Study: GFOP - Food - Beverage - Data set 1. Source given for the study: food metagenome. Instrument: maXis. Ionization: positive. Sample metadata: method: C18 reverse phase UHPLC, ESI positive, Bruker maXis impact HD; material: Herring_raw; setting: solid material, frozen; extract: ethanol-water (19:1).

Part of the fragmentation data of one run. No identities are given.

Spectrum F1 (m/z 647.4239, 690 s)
# Large (>50%)
647.423
# Medium (10-50%)
264.271
# Small (<10%)
632.634 632.421 632.088 621.415 505.326 467.310 438.777 438.292 423.777 417.247 409.264 389.254 282.277 265.273

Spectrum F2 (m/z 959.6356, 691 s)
# Large (>50%)
959.640
# Small (<10%)
957.657 957.172 765.487 649.409 475.288 417.249 99.079

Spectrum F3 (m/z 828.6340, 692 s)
# Large (>50%)
828.632
# Small (<10%)
826.536

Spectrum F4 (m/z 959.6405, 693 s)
# Large (>50%)
959.638
# Small (<10%)
157.104

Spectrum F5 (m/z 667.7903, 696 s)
# Large (>50%)
667.791
# Small (<10%)
651.777 651.445

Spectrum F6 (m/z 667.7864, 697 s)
# Large (>50%)
667.788
# Small (<10%)
651.443 648.443 389.251

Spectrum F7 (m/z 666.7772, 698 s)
# Large (>50%)
666.774
# Small (<10%)
652.109 651.768 651.440 510.831

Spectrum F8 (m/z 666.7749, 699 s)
# Large (>50%)
666.774
# Small (<10%)
663.471 652.778 651.789 651.441 591.384 533.333 510.336 496.330 473.271 409.276

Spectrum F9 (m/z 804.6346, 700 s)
# Large (>50%)
804.636
# Small (<10%)
184.074

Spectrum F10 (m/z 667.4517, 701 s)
# Large (>50%)
667.453
# Small (<10%)
665.553 652.441 652.105 651.778 651.433 533.337 510.333 475.289 452.288 447.295 417.248 409.267 380.247 186.124

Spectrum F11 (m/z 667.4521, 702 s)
# Large (>50%)
667.454
# Small (<10%)
665.529 652.444 652.102 651.775 651.445 533.330 525.856 525.356 505.331 481.309 475.290 447.291 438.793 438.280 389.253 351.220 311.297

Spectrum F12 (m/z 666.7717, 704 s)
# Large (>50%)
666.773
# Small (<10%)
652.105 651.771 651.432 646.424 591.374 554.366 533.330 505.337 467.312 447.290 438.285 389.253 380.247 371.239 351.226 313.203 215.146

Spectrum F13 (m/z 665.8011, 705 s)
# Large (>50%)
652.101 651.771 651.437 467.314 438.284 117.091
# Medium (10-50%)
652.442 563.379 505.323 496.816 496.325 447.292 438.796 423.777 409.768 409.261

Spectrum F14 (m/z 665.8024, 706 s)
# Large (>50%)
652.109 651.770 621.426 563.385 551.329 505.337 495.277 467.814 467.303 438.288 409.774 389.247
# Medium (10-50%)
496.331 447.293 175.133 136.059

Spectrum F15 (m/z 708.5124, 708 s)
# Large (>50%)
663.455 607.393 551.330
# Medium (10-50%)
708.511 664.461 608.394 552.333 496.271 495.267
# Small (<10%)
706.484 706.133 705.801 705.474 665.463 609.403 553.339 439.203 114.066

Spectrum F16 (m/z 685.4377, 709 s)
# Large (>50%)
685.438

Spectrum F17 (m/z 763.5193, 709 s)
# Large (>50%)
184.074 101.072
# Medium (10-50%)
623.505
# Small (<10%)
760.592 707.498 624.510 185.078 102.074

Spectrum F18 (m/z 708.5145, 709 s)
# Large (>50%)
663.457 607.392 551.331 495.268
# Medium (10-50%)
665.460 664.460 608.397 552.337 496.270
# Small (<10%)
708.509 706.461 706.134 705.805 705.464 667.798 609.398 553.323 439.207

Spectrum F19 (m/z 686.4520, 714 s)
# Large (>50%)
686.452
# Small (<10%)
684.437 683.431 671.453 671.114 670.778 423.263 87.045

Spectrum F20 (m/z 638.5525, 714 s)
# Large (>50%)
638.550
# Small (<10%)
135.004

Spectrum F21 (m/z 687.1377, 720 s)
# Large (>50%)
687.137
# Medium (10-50%)
685.435
# Small (<10%)
679.464 671.456 671.123 670.785 621.416 563.374 559.518 525.855 525.355 496.832 496.335 467.314 438.773 438.307 389.250

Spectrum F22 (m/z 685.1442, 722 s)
# Large (>50%)
683.441 671.792 671.453 670.781 525.352 467.307 438.794 438.286 409.265 380.748
# Medium (10-50%)
682.468 679.469 671.121 496.331 423.262

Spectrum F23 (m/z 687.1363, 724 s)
# Large (>50%)
687.137
# Small (<10%)
685.435 679.459 670.788 505.339 467.309 409.268 389.250 380.252

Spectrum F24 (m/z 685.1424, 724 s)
# Large (>50%)
683.448 683.395 438.286 409.773 409.268 117.095

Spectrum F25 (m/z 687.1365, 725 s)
# Large (>50%)
687.136
# Medium (10-50%)
685.438
# Small (<10%)
684.459 679.465 563.376 505.332 467.300 447.294

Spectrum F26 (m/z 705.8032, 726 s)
# Large (>50%)
705.801
# Medium (10-50%)
687.139 686.811
# Small (<10%)
690.132 687.480

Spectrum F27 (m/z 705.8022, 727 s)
# Large (>50%)
705.800
# Small (<10%)
703.481 690.801 690.128 687.476 687.131 686.805 423.261

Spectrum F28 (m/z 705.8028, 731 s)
# Large (>50%)
705.802
# Small (<10%)
691.133 690.819 690.464 690.135 687.446 652.573

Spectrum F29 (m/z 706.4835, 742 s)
# Large (>50%)
706.486
# Small (<10%)
702.510 679.470 669.421 621.408 525.361 496.338 409.775 409.273

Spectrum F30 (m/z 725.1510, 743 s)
# Large (>50%)
725.149
# Medium (10-50%)
709.811 706.822 706.485 706.150 685.444
# Small (<10%)
709.478 686.461
